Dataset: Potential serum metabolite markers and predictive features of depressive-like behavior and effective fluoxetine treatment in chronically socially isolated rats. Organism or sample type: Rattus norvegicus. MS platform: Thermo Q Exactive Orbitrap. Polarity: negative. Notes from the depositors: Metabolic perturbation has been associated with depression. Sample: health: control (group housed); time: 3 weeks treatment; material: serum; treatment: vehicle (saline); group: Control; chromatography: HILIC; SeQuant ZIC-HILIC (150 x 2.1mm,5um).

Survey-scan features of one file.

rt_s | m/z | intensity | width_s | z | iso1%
1016 | 129.9769 | 1.5e5 | 23 | - | -
1016 | 332.0317 | 1.3e5 | 16 | 1 | 18
1016 | 307.1510 | 1.0e5 | 20 | - | -
1016 | 102.9579 | 7.5e4 | 195 | - | -
1016 | 432.1316 | 7.4e4 | 13 | - | -
1016 | 280.9995 | 6.9e4 | 20 | - | -
1016 | 313.1857 | 6.9e4 | 13 | - | -
1016 | 230.0759 | 5.5e4 | 20 | - | -
1016 | 146.0964 | 5.4e4 | 10 | - | -
1016 | 149.0465 | 5.4e4 | 26 | - | -
1016 | 140.9873 | 5.1e4 | 122 | - | -
1016 | 241.0863 | 4.5e4 | 13 | - | -
1016 | 281.0730 | 4.1e4 | 16 | - | -
1016 | 459.1157 | 3.9e4 | 20 | - | -
1016 | 154.9485 | 3.4e4 | 26 | - | -
1016 | 247.1300 | 3.1e4 | 13 | - | -
1016 | 325.1613 | 2.9e4 | 13 | - | -
1016 | 104.9550 | 2.7e4 | 146 | - | -
1016 | 491.2284 | 2.7e4 | 13 | - | -
1016 | 144.0313 | 2.6e4 | 16 | - | -
1016 | 282.9967 | 2.5e4 | 13 | - | -
1016 | 245.0229 | 2.4e4 | 13 | - | -
1016 | 381.0994 | 2.2e4 | 13 | - | -
1016 | 359.0161 | 2.2e4 | 23 | - | -
1016 | 203.0575 | 2.1e4 | 16 | - | -
1016 | 349.0605 | 2.1e4 | 13 | - | -
1016 | 148.9922 | 2.0e4 | 89 | - | -
1016 | 176.0572 | 2.0e4 | 20 | - | -
1016 | 201.0339 | 1.8e4 | 13 | - | -
1016 | 112.9911 | 1.7e4 | 79 | - | -
1016 | 133.0519 | 1.7e4 | 56 | - | -
1016 | 164.9484 | 1.5e4 | 20 | - | -
1016 | 217.1196 | 1.5e4 | 20 | - | -
1016 | 559.2163 | 1.4e4 | 13 | - | -
1016 | 389.1332 | 1.4e4 | 13 | - | -
1016 | 381.1732 | 1.3e4 | 13 | - | -
1016 | 236.1056 | 1.3e4 | 26 | - | -
1016 | 221.1552 | 1.1e4 | 26 | - | -
1016 | 173.9581 | 1.1e4 | 20 | - | -
1016 | 449.1600 | 9.4e3 | 13 | - | -
1016 | 221.0307 | 8.3e3 | 96 | - | -
1019 | 89.0020 | 5.7e4 | 26 | - | -
1019 | 96.9704 | 5.2e4 | 345 | - | -
1019 | 218.9637 | 3.6e4 | 20 | - | -
1019 | 270.9709 | 1.6e4 | 16 | - | -
1019 | 319.0636 | 1.4e4 | 13 | - | -
1019 | 196.9212 | 1.2e4 | 43 | - | -
1019 | 306.9193 | 9.8e3 | 26 | - | -
1019 | 272.9681 | 9.3e3 | 13 | - | -
1019 | 229.9374 | 9.2e3 | 76 | - | -
1022 | 77.0157 | 1.5e4 | 40 | - | -
1022 | 363.1771 | 1.4e4 | 16 | - | -
1022 | 335.0546 | 1.2e4 | 20 | - | -
1022 | 375.1384 | 1.0e4 | 20 | - | -
1022 | 160.0229 | 9.7e3 | 66 | - | -
1022 | 115.9221 | 8.6e3 | 179 | - | -
1026 | 269.0878 | 1.2e5 | 50 | 1 | 12
1026 | 248.9606 | 4.0e4 | 198 | - | -
1026 | 211.9141 | 3.7e4 | 255 | - | -
1026 | 213.9112 | 3.0e4 | 90 | - | -
1026 | 262.9895 | 2.4e4 | 53 | - | -
1026 | 230.1513 | 1.4e4 | 13 | - | -
1026 | 171.9874 | 1.3e4 | 63 | - | -
1026 | 127.0049 | 1.0e4 | 50 | - | -
1026 | 140.0113 | 9.3e3 | 109 | - | -
1029 | 239.1153 | 3.2e5 | 13 | 1 | 12
1029 | 324.0924 | 2.3e4 | 13 | - | -
1029 | 307.1024 | 2.2e4 | 10 | - | -
1032 | 201.0387 | 2.1e5 | 116 | - | -
1032 | 202.1204 | 1.9e5 | 13 | - | -
1032 | 185.0131 | 4.4e4 | 36 | - | -
1032 | 229.9527 | 2.7e4 | 46 | - | -
1032 | 220.0079 | 1.6e4 | 56 | - | -
1032 | 204.0487 | 1.4e4 | 53 | - | -
1032 | 187.0087 | 1.4e4 | 53 | - | -
1032 | 94.0055 | 1.1e4 | 142 | - | -
1032 | 165.0566 | 1.0e4 | 192 | - | -
1032 | 166.0518 | 9.7e3 | 149 | - | -
1032 | 164.9579 | 9.4e3 | 23 | - | -
1036 | 126.9372 | 4.5e5 | 13 | - | -
1036 | 129.0571 | 3.2e5 | 83 | - | -
1036 | 157.0128 | 2.9e5 | 195 | - | -
1036 | 135.0312 | 2.4e5 | 23 | 1 | 6
1036 | 277.0127 | 1.9e5 | 17 | 1 | 9
1036 | 117.0571 | 1.3e5 | 684 | 1 | 7
1036 | 221.0127 | 5.9e4 | 46 | - | -
1036 | 363.0973 | 5.8e4 | 10 | - | -
1036 | 187.0427 | 5.7e4 | 43 | - | -
1036 | 266.9840 | 4.4e4 | 10 | - | -
1036 | 121.9454 | 2.7e4 | 80 | - | -
1036 | 243.0962 | 2.1e4 | 13 | - | -
1036 | 189.0418 | 1.6e4 | 20 | - | -
1036 | 231.0076 | 1.3e4 | 13 | - | -
1036 | 256.9555 | 1.2e4 | 17 | - | -
1036 | 154.9972 | 1.1e4 | 43 | - | -
1036 | 123.0101 | 1.0e4 | 73 | - | -
1036 | 128.0730 | 9.5e3 | 76 | - | -
1039 | 128.9345 | 2.5e5 | 23 | - | -
1039 | 233.1509 | 1.8e5 | 13 | - | -
1039 | 89.0027 | 6.0e4 | 30 | - | -
